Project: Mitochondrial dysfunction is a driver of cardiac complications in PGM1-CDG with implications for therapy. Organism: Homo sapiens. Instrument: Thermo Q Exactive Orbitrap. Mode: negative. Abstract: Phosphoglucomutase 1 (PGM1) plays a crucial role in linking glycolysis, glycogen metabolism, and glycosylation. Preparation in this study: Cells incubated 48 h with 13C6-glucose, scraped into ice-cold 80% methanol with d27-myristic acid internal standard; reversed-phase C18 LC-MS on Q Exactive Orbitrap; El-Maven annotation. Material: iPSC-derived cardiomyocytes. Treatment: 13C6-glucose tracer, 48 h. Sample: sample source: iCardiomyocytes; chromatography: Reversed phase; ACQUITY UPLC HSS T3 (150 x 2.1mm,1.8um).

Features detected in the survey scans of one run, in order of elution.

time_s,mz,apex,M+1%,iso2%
754,141.056,1.0e6,-,-
754,147.030,5.7e5,-,-
754,130.944,1.2e7,-,-
754,114.092,3.0e6,-,-
757,178.051,2.2e6,-,-
757,180.058,1.3e6,-,-
761,181.051,1.3e6,-,-
762,155.002,7.7e6,-,-
764,189.077,6.4e5,-,-
764,113.024,6.1e5,-,-
765,130.944,1.3e7,-,-
765,119.035,4.5e6,-,-
765,175.098,6.6e5,-,-
765,159.030,5.1e5,-,-
766,101.024,1.5e7,-,-
768,119.035,4.5e6,-,-
768,147.030,8.7e5,-,-
769,141.056,1.2e6,-,-
772,130.944,1.3e7,-,-
772,155.002,7.8e6,-,-
772,158.119,5.7e6,-,-
772,119.035,5.2e6,-,-
772,94.981,2.9e6,-,-
772,147.030,1.1e6,-,-
775,246.171,5.5e5,-,-
775,157.051,5.4e5,-,-
776,130.944,1.3e7,-,-
776,141.056,1.2e6,-,-
777,100.934,5.9e6,-,-
779,155.002,7.6e6,-,-
779,144.067,1.4e6,-,-
779,176.039,1.1e6,-,-
781,127.040,1.1e6,-,-
782,159.066,6.3e5,-,-
784,184.098,5.3e5,-,-
784,169.048,3.9e6,-,-
784,158.082,2.2e6,-,-
784,169.017,1.4e6,-,-
785,119.035,4.3e6,-,-
786,117.019,9.5e6,-,-
